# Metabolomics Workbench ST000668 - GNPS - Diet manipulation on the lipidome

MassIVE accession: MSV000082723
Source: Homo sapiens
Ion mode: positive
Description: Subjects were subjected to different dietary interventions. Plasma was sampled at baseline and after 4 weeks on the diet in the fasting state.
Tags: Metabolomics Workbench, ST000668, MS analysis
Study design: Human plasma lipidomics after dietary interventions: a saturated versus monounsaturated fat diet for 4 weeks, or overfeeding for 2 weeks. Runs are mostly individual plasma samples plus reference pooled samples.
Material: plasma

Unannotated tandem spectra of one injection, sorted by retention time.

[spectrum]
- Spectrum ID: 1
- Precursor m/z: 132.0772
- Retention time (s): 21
- 58.0524 180
- 58.0610 90
- 68.0636 195
- 86.0934 604
- 87.0509 55
- 90.0507 999

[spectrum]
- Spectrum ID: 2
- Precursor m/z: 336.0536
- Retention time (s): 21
- 132.0775 235
- 162.1113 999
- 180.0834 42
- 181.0240 85
- 198.0995 301

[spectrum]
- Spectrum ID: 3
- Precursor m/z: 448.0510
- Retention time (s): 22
- 162.1142 999
- 166.9465 144
- 170.8524 195
- 176.0119 445
- 182.0595 151
- 226.0221 112
- 407.9531 226
- 411.9695 151
- 441.9085 313
- 443.9059 235

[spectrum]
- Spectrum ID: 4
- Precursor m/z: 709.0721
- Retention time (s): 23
- 136.9392 705
- 268.8303 660
- 270.8270 841
- 278.8995 999
- 292.8768 825
- 294.8715 779
- 442.9091 750
- 508.7688 821
- 606.7442 860
- 606.9102 802

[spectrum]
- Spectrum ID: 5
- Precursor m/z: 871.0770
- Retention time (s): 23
- 218.9401 571
- 234.9156 573
- 270.8281 500
- 278.8969 734
- 292.8760 999
- 294.8746 646
- 316.9199 679
- 606.7428 595
- 606.9006 526
- 607.2759 670

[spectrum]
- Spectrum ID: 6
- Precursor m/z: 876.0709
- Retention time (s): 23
- 218.9412 498
- 234.9168 659
- 278.8976 474
- 292.8749 999
- 294.8715 665
- 316.9194 968
- 442.9060 533
- 524.9064 470
- 606.7292 644
- 606.9159 967

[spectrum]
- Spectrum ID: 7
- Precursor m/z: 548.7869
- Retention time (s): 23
- 112.8896 546
- 114.8860 571
- 136.9316 999
- 138.9281 536
- 270.8131 531
- 292.8562 423
- 294.8521 669
- 302.9272 370
- 450.7825 534
- 466.9175 720

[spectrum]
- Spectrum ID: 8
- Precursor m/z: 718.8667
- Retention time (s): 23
- 136.9392 505
- 292.8760 999
- 294.8740 553
- 300.9462 356
- 316.9210 360
- 450.8067 448
- 538.8800 404
- 548.7850 391
- 554.8553 346
- 718.8619 838

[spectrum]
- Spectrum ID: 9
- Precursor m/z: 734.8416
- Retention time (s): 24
- 276.9010 252
- 292.8759 999
- 300.9447 258
- 316.9193 332
- 456.8819 378
- 538.8842 297
- 554.8570 523
- 636.8618 264
- 718.8660 359
- 734.8380 560

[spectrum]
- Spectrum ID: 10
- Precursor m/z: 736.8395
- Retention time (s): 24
- 276.9011 286
- 292.8747 999
- 294.8723 378
- 316.9191 433
- 456.8795 467
- 538.8833 322
- 554.8577 531
- 718.8630 292
- 734.8340 526
- 736.8314 580

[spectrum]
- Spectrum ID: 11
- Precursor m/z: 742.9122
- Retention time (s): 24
- 218.9420 376
- 292.8750 534
- 300.9457 763
- 316.9190 598
- 464.9515 382
- 480.9236 672
- 562.9286 769
- 578.8995 561
- 736.8365 327
- 742.9102 999

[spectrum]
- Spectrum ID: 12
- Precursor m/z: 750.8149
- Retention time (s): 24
- 292.8750 999
- 300.9464 924
- 316.9193 838
- 472.8551 498
- 480.9255 644
- 554.8549 517
- 562.9265 822
- 570.8302 540
- 742.9083 799
- 750.8126 755

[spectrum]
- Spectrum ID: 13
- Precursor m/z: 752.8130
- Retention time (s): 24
- 292.8744 999
- 294.8720 385
- 316.9199 596
- 472.8545 501
- 480.9232 326
- 562.9261 426
- 570.8311 431
- 742.9075 480
- 750.8097 590
- 752.8047 590

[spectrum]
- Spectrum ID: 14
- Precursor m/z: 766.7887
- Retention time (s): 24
- 292.8748 999
- 294.8713 387
- 316.9203 480
- 472.8540 530
- 488.8263 312
- 570.8312 524
- 742.9062 299
- 750.8099 338
- 752.8080 503
- 766.7785 561

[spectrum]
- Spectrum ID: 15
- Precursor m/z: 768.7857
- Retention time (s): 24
- 292.8747 999
- 294.8734 546
- 316.9203 630
- 472.8552 479
- 488.8275 477
- 570.8308 590
- 572.8282 576
- 586.8048 405
- 766.7842 538
- 768.7861 535

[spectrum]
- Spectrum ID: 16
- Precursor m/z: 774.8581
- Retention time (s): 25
- 218.9421 254
- 234.9158 254
- 316.9199 872
- 332.8934 259
- 480.9267 261
- 496.8993 640
- 578.9028 499
- 594.8757 699
- 676.8812 386
- 774.8566 999

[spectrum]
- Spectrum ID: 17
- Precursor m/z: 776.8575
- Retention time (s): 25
- 218.9428 321
- 234.9170 286
- 316.9201 999
- 480.9247 308
- 496.8978 666
- 578.9036 456
- 594.8727 613
- 596.8704 378
- 774.8545 803
- 776.8528 554

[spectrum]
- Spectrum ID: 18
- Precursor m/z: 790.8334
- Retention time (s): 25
- 234.9165 395
- 316.9197 999
- 332.8935 488
- 414.8961 466
- 496.8985 722
- 512.8726 612
- 594.8757 893
- 610.8499 580
- 776.8520 355
- 790.8297 837

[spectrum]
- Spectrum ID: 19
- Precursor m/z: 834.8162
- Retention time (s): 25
- 218.9431 260
- 234.9164 456
- 316.9195 999
- 332.8938 502
- 414.8968 406
- 496.8987 577
- 512.8726 507
- 594.8723 625
- 610.8491 447
- 790.8292 589

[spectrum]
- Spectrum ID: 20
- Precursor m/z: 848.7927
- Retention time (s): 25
- 234.9160 402
- 316.9193 999
- 332.8930 623
- 414.8964 418
- 496.8990 672
- 512.8728 528
- 594.8765 776
- 610.8456 559
- 790.8280 801
- 848.7886 558

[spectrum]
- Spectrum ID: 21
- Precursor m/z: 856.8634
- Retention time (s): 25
- 316.9196 925
- 332.8924 346
- 480.9241 491
- 496.8992 611
- 578.9001 747
- 594.8765 646
- 676.8759 433
- 758.8840 397
- 790.8297 442
- 856.8565 999

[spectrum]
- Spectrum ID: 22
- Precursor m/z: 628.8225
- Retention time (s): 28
- 176.8737 449
- 218.9456 605
- 234.9176 774
- 236.9164 332
- 300.9455 579
- 316.9191 999
- 318.9189 357
- 332.8947 972
- 414.8986 467
- 562.9256 474

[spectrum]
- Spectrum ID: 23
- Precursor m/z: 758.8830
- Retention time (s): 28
- 218.9423 731
- 234.9177 556
- 300.9448 628
- 316.9207 999
- 318.9204 422
- 332.8962 570
- 414.8971 459
- 464.9532 541
- 480.9229 555
- 562.9281 509

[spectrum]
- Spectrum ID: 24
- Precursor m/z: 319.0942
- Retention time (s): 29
- 136.9394 858
- 138.9379 368
- 218.9421 999
- 220.9411 110
- 234.9164 381
- 236.9167 63
- 316.9182 386
- 317.0768 84
- 317.1377 235
- 319.0944 779

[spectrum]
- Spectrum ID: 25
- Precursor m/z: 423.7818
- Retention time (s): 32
- 267.1217 138
- 387.1794 999
- 404.2063 148

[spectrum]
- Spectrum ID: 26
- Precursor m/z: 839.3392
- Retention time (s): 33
- 425.1351 450
- 453.1658 999
- 521.3076 51
- 839.3396 189

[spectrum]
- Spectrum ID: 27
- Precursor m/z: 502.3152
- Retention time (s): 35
- 88.1124 741
- 415.2107 51
- 437.1919 518
- 483.3501 107
- 500.3766 179
- 502.3147 999

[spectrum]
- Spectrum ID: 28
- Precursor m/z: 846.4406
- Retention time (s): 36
- 119.0849 138
- 135.0797 44
- 281.1378 115
- 415.2095 999
- 432.2360 631
- 579.3494 44
- 846.4399 438

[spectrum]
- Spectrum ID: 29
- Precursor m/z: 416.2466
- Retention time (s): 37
- 119.0861 999
- 120.0890 497
- 135.0805 82

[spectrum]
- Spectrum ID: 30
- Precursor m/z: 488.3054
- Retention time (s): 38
- 74.0970 53
- 281.1364 66
- 415.2096 711
- 454.1687 287
- 460.2687 895
- 473.2624 999

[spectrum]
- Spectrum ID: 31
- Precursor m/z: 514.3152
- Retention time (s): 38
- 281.1391 72
- 415.2106 688
- 454.1694 221
- 460.2691 857
- 473.2629 999
- 488.3040 158
- 514.3140 183

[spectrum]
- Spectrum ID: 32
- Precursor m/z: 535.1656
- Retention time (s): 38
- 281.1347 42
- 415.2096 585
- 453.1661 999
- 454.1715 189
- 460.2665 817
- 473.2645 768
- 473.3097 58
- 488.3015 79
- 514.1790 41
- 514.3162 239

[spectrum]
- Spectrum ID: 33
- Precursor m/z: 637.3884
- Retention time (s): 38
- 175.1334 108
- 415.2088 262
- 453.1651 744
- 460.2677 496
- 473.2621 469
- 488.3025 125
- 514.3140 113
- 599.4351 206
- 616.4632 812
- 637.3868 999

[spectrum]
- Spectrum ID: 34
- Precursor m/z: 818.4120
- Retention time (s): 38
- 119.0843 194
- 387.1812 187
- 415.2110 660
- 432.2370 366
- 453.1667 309
- 460.2671 208
- 473.2644 172
- 599.4316 122
- 616.4611 459
- 637.3895 999

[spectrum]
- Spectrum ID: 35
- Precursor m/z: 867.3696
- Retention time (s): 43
- 453.1654 999
- 454.0579 79
- 454.2446 70
- 454.3797 63
- 454.4101 62
- 454.5559 193
- 454.7209 101
- 454.8804 64
- 455.0572 56
- 867.3676 393

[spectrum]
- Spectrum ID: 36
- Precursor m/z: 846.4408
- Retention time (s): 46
- 119.0859 111
- 281.1386 90
- 415.2105 999
- 432.2376 449
- 846.4420 228

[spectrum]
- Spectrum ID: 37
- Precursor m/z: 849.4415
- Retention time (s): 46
- 119.0855 96
- 281.1382 90
- 415.2108 999
- 416.2139 131
- 417.2166 127
- 418.2185 69
- 432.2366 123
- 433.2407 47
- 846.4405 77
- 849.4471 45

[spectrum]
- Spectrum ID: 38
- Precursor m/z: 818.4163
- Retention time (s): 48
- 119.0850 164
- 135.0795 59
- 281.1368 52
- 331.1283 83
- 387.1913 788
- 404.2172 210
- 415.2091 999
- 432.2362 112
- 818.4160 145

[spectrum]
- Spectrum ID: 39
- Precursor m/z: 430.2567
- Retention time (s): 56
- 133.0640 999
- 251.1271 678
- 279.1220 74
- 350.0991 44
- 385.1997 105
- 406.1608 69
- 413.1932 93
- 423.1560 623
- 430.2576 500

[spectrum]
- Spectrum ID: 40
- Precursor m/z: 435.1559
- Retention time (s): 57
- 119.0852 81
- 133.0637 118
- 135.0798 128
- 281.1377 222
- 407.1834 47
- 415.2094 999
- 432.2387 62
- 435.1564 115

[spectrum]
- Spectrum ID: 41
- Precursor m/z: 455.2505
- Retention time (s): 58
- 59.0613 107
- 281.1372 50
- 407.1787 41
- 415.2102 278
- 435.1585 48
- 437.1916 999
- 439.1968 69
- 455.2560 83

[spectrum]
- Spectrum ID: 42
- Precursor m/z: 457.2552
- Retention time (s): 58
- 59.0620 104
- 281.1382 54
- 415.2105 316
- 435.1540 65
- 437.1905 999
- 439.2022 57
- 455.1685 224
- 455.2505 109
- 457.2557 41

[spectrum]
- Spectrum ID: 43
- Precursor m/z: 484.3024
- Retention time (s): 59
- 88.1116 239
- 281.1358 96
- 415.2115 999
- 437.1928 440
- 449.3615 86
- 455.1676 131
- 460.2674 887
- 467.3712 79
- 473.2632 788
- 484.3025 219

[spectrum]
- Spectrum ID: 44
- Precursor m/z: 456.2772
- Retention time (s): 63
- 59.0620 548
- 88.1134 334
- 119.0833 250
- 133.0640 999
- 152.0613 206
- 156.1376 334
- 251.1269 204
- 299.2552 289
- 341.1000 599
- 456.2810 260

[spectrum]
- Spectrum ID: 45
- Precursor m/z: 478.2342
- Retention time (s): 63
- 119.0842 999
- 133.0634 282
- 156.1369 238
- 341.0916 231
- 385.2023 259
- 385.3395 388
- 433.1823 339
- 456.2588 515
- 456.2900 804
- 478.2291 345

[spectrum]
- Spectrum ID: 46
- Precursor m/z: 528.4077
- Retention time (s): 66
- 184.0722 462
- 371.2276 49
- 450.2962 53
- 468.3065 688
- 476.3140 71
- 493.3877 46
- 494.3224 999
- 511.3852 126
- 528.4080 305

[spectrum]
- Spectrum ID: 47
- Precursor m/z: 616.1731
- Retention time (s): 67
- 184.0730 180
- 371.2264 123
- 468.3065 564
- 493.3851 81
- 494.3229 999
- 511.3861 275
- 528.3301 98
- 528.4089 815
- 557.1594 91
- 616.1741 796

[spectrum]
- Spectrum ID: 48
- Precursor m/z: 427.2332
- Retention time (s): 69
- 59.0623 660
- 119.0847 169
- 149.0214 930
- 191.0675 239
- 209.0784 373
- 274.2725 999
- 279.0937 378
- 279.1562 452
- 337.2139 366
- 427.2349 265

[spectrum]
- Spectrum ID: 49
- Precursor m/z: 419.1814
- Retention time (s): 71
- 133.0680 139
- 149.0232 568
- 161.0717 109
- 209.0805 124
- 221.1275 128
- 256.2641 435
- 265.2434 84
- 317.1067 153
- 318.3016 999
- 419.1825 896

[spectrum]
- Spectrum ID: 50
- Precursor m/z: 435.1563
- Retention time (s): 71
- 149.0184 112
- 149.0279 79
- 203.1130 64
- 209.0786 136
- 221.0870 49
- 256.2621 131
- 318.2988 172
- 419.1863 999
- 419.2755 67
- 435.1562 778

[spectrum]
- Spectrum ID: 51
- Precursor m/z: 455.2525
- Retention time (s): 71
- 59.0625 999
- 256.2605 113
- 283.1743 82
- 317.1144 80
- 318.3004 351
- 419.1793 590
- 423.3291 184
- 435.1560 515
- 440.3552 235
- 455.2518 149

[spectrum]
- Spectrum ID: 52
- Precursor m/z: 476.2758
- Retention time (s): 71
- 263.1250 97
- 300.2603 185
- 318.2990 206
- 419.1824 999
- 423.3332 174
- 435.1537 882
- 440.3575 170
- 455.1770 277
- 455.2523 375
- 455.3753 200

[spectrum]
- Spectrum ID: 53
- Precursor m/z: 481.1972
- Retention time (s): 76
- 133.0643 216
- 159.0190 279
- 215.0827 97
- 371.1967 999
- 405.1663 423
- 407.1912 45
- 465.2203 816
- 481.1942 513

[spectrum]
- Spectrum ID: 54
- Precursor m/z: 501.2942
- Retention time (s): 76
- 59.0626 123
- 184.0727 230
- 476.3117 67
- 482.3233 41
- 494.3220 999
- 501.2946 119

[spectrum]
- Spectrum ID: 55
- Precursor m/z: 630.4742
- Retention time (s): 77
- 133.0853 47
- 415.2483 81
- 494.3202 316
- 501.2903 70
- 507.2464 417
- 566.3205 999
- 586.4513 330
- 630.4743 325

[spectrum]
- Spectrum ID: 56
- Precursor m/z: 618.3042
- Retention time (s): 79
- 499.2181 178
- 526.2883 102
- 526.3438 45
- 558.2919 999
- 618.3029 320

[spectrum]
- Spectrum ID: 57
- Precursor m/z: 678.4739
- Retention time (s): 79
- 499.2185 196
- 502.2607 68
- 526.2910 75
- 526.3394 43
- 558.2913 999
- 618.1785 55
- 618.3050 697
- 661.4557 44
- 678.4736 325

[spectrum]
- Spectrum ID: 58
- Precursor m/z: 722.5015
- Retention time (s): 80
- 499.2193 215
- 502.2535 80
- 526.2907 119
- 558.2913 999
- 618.1749 86
- 618.3040 894
- 661.4521 129
- 678.4721 709
- 705.4714 87
- 722.4993 576

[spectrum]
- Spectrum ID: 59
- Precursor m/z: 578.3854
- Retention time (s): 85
- 184.0721 116
- 483.2463 98
- 502.3266 50
- 520.3378 999
- 542.3200 158
- 578.3893 88

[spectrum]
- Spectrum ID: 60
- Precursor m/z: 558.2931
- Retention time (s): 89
- 184.0729 197
- 313.2735 120
- 459.2467 309
- 496.3376 358
- 499.2195 123
- 504.3334 72
- 508.3373 151
- 518.3182 999
- 522.3448 963
- 558.2939 744

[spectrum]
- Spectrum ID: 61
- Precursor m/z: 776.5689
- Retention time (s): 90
- 133.0854 42
- 503.3031 176
- 591.3563 72
- 600.4651 85
- 688.5188 999
- 776.5714 705

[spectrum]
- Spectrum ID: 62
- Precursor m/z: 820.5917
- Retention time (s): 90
- 503.3037 86
- 591.3559 134
- 600.4657 42
- 688.5166 602
- 776.5708 999
- 820.5952 382

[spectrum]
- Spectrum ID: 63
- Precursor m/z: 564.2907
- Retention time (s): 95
- 119.0848 229
- 133.0638 91
- 279.1206 63
- 387.2881 309
- 413.1957 84
- 510.2960 128
- 528.3056 999
- 528.4373 78
- 547.2671 465
- 564.2965 239

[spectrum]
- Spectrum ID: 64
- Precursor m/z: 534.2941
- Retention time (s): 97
- 104.1068 26
- 184.0729 95
- 441.3175 23
- 475.2192 194
- 503.3279 35
- 521.3408 534
- 534.2938 999

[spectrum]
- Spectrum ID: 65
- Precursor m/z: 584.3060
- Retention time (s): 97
- 184.0721 204
- 475.2197 145
- 497.3416 102
- 521.3416 232
- 534.2919 827
- 552.3436 50
- 570.3516 999
- 584.3079 165

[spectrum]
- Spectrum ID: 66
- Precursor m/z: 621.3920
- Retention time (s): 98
- 184.0720 100
- 475.2172 66
- 497.3398 141
- 521.3374 172
- 525.2380 69
- 534.2946 625
- 570.3532 793
- 584.3067 253
- 584.4753 158
- 621.3940 999

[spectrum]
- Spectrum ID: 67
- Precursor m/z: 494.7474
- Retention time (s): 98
- 133.0856 122
- 177.1114 112
- 283.1740 999
- 451.3639 210
- 468.3885 925

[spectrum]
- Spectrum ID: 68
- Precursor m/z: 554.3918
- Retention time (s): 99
- 184.0727 229
- 478.3270 52
- 496.3393 999
- 522.3521 60
- 546.3549 465
- 554.3911 88

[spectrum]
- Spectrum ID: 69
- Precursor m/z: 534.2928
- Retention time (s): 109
- 184.0724 40
- 475.2202 182
- 506.3489 43
- 524.3596 601
- 534.2935 999

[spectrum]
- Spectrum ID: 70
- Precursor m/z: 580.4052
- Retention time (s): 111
- 184.0722 115
- 339.2911 52
- 485.2613 651
- 501.2385 86
- 504.3389 57
- 522.3559 900
- 544.3362 999
- 560.3105 438
- 580.4077 80

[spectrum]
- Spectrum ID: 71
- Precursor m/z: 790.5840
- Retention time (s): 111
- 133.0851 45
- 459.2778 67
- 503.3044 201
- 658.5079 314
- 702.5347 999
- 790.5868 353

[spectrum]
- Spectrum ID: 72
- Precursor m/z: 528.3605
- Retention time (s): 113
- 339.2889 467
- 462.2971 144
- 469.2887 242
- 480.3073 999
- 487.1998 49
- 528.3627 676

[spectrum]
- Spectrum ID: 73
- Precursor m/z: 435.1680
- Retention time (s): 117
- 117.0102 66
- 147.0211 79
- 149.0220 999
- 165.0304 162
- 183.0406 338
- 209.0746 78
- 229.0023 220
- 379.1028 52
- 391.2931 240
- 435.1661 572

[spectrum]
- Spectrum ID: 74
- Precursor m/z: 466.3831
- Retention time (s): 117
- 119.0838 167
- 135.0219 138
- 149.0220 652
- 165.0307 450
- 167.0338 163
- 183.0387 352
- 229.0030 611
- 403.3558 205
- 431.3598 247
- 435.1664 999

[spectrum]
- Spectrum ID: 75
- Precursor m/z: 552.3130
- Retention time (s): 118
- 327.2868 54
- 473.2625 487
- 526.4279 105
- 532.3353 999

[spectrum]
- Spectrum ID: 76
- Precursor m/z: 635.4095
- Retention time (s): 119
- 473.2632 197
- 526.4291 50
- 532.3334 503
- 575.4095 999
- 635.4110 322

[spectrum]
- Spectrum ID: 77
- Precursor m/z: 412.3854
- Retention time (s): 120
- 59.0619 999
- 149.0211 100
- 409.3278 543
- 412.3811 239

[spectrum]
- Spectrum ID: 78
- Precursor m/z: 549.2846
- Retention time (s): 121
- 119.0846 63
- 184.0727 450
- 492.3431 161
- 510.3536 999
- 532.2752 185

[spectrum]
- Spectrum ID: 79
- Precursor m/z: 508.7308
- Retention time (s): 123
- 177.1102 55
- 283.1742 571
- 465.3760 193
- 480.3428 42
- 482.3604 250
- 482.4025 999

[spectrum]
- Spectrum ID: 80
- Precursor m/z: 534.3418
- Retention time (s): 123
- 283.1745 270
- 377.0905 152
- 433.1525 999
- 465.3781 176
- 474.2632 59
- 475.2674 228
- 482.3615 226
- 482.4032 844
- 489.2147 66
- 534.3416 641

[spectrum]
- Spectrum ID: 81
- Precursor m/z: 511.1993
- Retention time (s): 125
- 104.1075 151
- 105.1108 47
- 184.0732 928
- 185.0761 211
- 335.2945 58
- 352.3193 88
- 455.1340 65
- 487.3601 999
- 493.3472 326
- 511.1971 157

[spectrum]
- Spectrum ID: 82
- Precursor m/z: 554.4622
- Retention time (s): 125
- 184.0719 59
- 487.3570 82
- 493.3467 102
- 510.3549 46
- 511.1968 69
- 511.3575 999
- 531.2719 394
- 531.3848 357
- 554.4623 127

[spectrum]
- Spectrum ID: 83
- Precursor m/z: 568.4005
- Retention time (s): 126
- 184.0721 62
- 487.3549 102
- 493.3513 70
- 510.3532 234
- 511.3565 680
- 531.2710 279
- 531.3846 232
- 553.2542 999
- 554.2568 560
- 554.4659 71

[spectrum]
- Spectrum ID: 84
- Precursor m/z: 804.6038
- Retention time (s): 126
- 371.2281 53
- 570.4544 250
- 589.3239 999
- 591.3575 67
- 608.3229 155
- 804.6021 574

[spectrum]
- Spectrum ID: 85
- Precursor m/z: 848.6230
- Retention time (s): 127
- 133.0852 51
- 177.1102 43
- 569.2293 48
- 570.4538 257
- 589.3253 999
- 591.3574 145
- 608.3215 133
- 635.3831 59
- 804.6031 943
- 848.6279 544

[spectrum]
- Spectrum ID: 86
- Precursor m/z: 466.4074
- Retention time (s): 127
- 147.0204 58
- 147.1157 104
- 215.1437 63
- 223.0499 113
- 279.1082 57
- 321.0258 174
- 335.1744 124
- 377.0911 288
- 433.1510 999
- 466.4054 240

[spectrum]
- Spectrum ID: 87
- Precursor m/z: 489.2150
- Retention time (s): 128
- 147.0188 135
- 165.0293 86
- 223.0491 40
- 321.0277 411
- 335.1750 53
- 377.0896 999
- 433.1516 980
- 466.4068 155
- 489.2146 471

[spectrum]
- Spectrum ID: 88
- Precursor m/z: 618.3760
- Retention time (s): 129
- 88.1130 308
- 119.0854 94
- 133.0645 32
- 263.1275 101
- 397.2014 61
- 411.1794 40
- 531.2727 673
- 548.2998 72
- 618.3766 999

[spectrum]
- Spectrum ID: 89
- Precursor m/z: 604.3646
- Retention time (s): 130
- 264.1298 54
- 399.2068 58
- 510.3516 388
- 533.2790 999
- 550.3042 149
- 604.3600 78

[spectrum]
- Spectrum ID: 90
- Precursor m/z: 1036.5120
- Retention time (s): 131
- 397.1992 56
- 531.2722 999
- 533.2785 88
- 548.2983 456
- 632.3896 94
- 1036.5062 287

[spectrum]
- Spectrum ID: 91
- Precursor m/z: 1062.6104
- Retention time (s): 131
- 397.1985 54
- 531.2725 999
- 532.3349 300
- 548.2964 355
- 1036.5016 328
- 1062.6002 90

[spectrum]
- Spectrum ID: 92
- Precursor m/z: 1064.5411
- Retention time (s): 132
- 397.1993 56
- 473.2629 49
- 531.2706 964
- 532.3332 959
- 533.3378 96
- 548.2983 321
- 576.3275 999
- 1036.5057 377
- 1062.5990 249
- 1064.5361 99

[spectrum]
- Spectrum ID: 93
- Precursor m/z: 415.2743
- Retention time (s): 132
- 133.0845 69
- 177.1115 48
- 195.1217 999
- 313.2043 207
- 331.2160 196
- 355.2522 48
- 355.2834 114
- 377.3250 514
- 394.3542 270
- 415.2796 90

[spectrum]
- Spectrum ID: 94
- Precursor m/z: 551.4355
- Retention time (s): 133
- 119.0849 106
- 120.0884 81
- 313.2029 102
- 331.2170 133
- 377.3254 96
- 443.3336 999
- 491.2215 103
- 508.3749 331
- 534.2826 260
- 551.4321 95

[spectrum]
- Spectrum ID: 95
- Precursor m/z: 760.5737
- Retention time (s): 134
- 133.0848 41
- 503.3048 174
- 531.2723 90
- 547.3311 80
- 576.3286 127
- 716.5502 999
- 760.5750 665

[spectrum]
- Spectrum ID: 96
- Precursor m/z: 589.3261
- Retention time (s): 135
- 59.0628 201
- 399.3062 47
- 531.2728 70
- 553.2535 666
- 569.2271 189
- 589.3255 999

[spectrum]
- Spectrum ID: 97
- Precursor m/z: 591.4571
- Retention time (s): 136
- 59.0624 43
- 531.2704 61
- 553.2526 460
- 569.2258 130
- 589.3252 999
- 589.4311 94
- 591.4573 304

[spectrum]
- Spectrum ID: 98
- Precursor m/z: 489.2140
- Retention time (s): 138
- 147.0173 48
- 151.0958 999
- 321.0286 90
- 333.2992 173
- 350.3245 176
- 377.0869 143
- 468.4021 74
- 489.2146 172

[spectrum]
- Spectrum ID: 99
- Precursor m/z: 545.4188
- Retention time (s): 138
- 184.0723 818
- 377.0876 94
- 433.1516 77
- 489.2138 109
- 506.3595 69
- 524.3690 999

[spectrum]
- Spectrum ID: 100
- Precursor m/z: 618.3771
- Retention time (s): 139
- 88.1130 355
- 337.2335 92
- 339.2499 90
- 371.2278 209
- 531.2726 355
- 559.4687 266
- 577.4805 440
- 584.4699 999
- 595.4918 274
- 618.3755 948

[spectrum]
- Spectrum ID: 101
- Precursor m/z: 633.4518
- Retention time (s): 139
- 531.2714 78
- 559.4708 44
- 573.4155 54
- 577.4804 68
- 584.4704 172
- 617.4725 999
- 618.3769 228
- 618.4753 697
- 633.4523 551

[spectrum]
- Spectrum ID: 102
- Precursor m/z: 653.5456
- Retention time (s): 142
- 59.0629 103
- 279.2307 45
- 559.4694 46
- 577.4805 103
- 595.4895 52
- 615.4584 999
- 640.4583 184
- 640.5505 520
- 653.5430 235

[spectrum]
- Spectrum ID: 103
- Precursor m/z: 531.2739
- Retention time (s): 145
- 119.0851 999
- 133.0634 228
- 263.1259 79
- 307.1166 42
- 397.2025 75
- 411.1816 77
- 472.3063 57
- 531.2728 688

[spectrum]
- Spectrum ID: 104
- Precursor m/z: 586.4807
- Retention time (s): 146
- 327.2005 322
- 523.4197 81
- 540.4459 999
- 586.4768 209

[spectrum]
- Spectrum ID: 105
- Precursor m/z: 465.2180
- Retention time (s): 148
- 119.0847 450
- 220.1253 918
- 235.1491 999
- 236.1315 282
- 300.2906 556
- 331.1541 584
- 339.2205 983
- 357.2318 390
- 381.2526 358
- 441.3213 289

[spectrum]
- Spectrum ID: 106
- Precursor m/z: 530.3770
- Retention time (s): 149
- 184.0726 427
- 341.3054 61
- 471.3055 85
- 506.3581 220
- 524.3700 999
- 527.3776 218
- 530.3771 317

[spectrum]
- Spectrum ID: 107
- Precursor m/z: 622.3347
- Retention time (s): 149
- 279.2314 314
- 371.2260 230
- 487.2794 483
- 546.3505 718
- 559.4690 314
- 562.3233 424
- 577.4821 567
- 584.4730 999
- 595.4931 371
- 622.3382 598

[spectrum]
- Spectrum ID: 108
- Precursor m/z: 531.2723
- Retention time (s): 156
- 119.0857 766
- 133.0641 158
- 239.1483 134
- 263.1271 92
- 341.3040 142
- 397.2002 91
- 435.3669 109
- 452.3932 260
- 482.3233 191
- 531.2738 999

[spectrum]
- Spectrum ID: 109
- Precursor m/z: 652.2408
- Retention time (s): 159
- 337.0227 106
- 393.0864 107
- 469.1166 68
- 525.1777 322
- 581.2412 930
- 637.3029 999

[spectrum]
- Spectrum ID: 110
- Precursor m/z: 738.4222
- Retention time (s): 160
- 102.1279 156
- 581.2384 53
- 583.2446 44
- 637.3018 140
- 639.3081 85
- 659.2826 999
- 661.3206 47
- 684.3656 529
- 738.4189 833

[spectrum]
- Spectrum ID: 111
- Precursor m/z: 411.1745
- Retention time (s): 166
- 133.0645 74
- 151.0962 999
- 313.2712 53
- 347.3142 209
- 364.3432 129
- 369.2962 496

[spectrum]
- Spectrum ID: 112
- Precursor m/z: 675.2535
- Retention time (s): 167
- 339.2503 126
- 553.2553 355
- 569.2299 99
- 619.3803 94
- 619.4881 999
- 675.2577 272

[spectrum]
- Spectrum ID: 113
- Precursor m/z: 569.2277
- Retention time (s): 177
- 159.0796 381
- 184.0737 194
- 294.3146 153
- 448.3131 127
- 466.3283 520
- 466.4023 128
- 534.4572 127
- 539.2535 721
- 539.3924 852
- 569.2293 999

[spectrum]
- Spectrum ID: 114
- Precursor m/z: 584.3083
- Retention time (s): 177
- 159.0798 401
- 175.0145 85
- 231.0765 92
- 294.3126 112
- 466.3291 273
- 483.1864 154
- 539.2557 941
- 539.3904 380
- 569.2277 999
- 584.3114 663

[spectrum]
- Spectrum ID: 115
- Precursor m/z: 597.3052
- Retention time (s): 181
- 59.0625 151
- 281.2453 85
- 299.2558 123
- 455.1359 112
- 537.2816 145
- 561.4885 82
- 562.4913 244
- 579.4931 162
- 580.4984 73
- 597.3047 999

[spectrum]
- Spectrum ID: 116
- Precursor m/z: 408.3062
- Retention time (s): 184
- 81.0181 106
- 149.0230 562
- 167.0307 143
- 236.1587 124
- 250.1723 186
- 266.1707 155
- 284.2944 999
- 362.3061 118
- 381.2905 156
- 408.3013 247

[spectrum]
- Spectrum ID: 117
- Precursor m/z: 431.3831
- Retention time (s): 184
- 136.0741 138
- 149.0219 892
- 236.1591 246
- 250.1758 558
- 250.1871 213
- 266.1727 470
- 284.2965 999
- 362.3025 160
- 381.2964 419
- 431.3812 608

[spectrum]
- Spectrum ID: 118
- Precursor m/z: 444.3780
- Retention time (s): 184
- 58.8889 73
- 59.0624 999
- 149.0226 150
- 236.1594 214
- 250.1751 322
- 266.1745 130
- 284.2917 482
- 408.3051 225
- 431.3878 195
- 444.3777 160
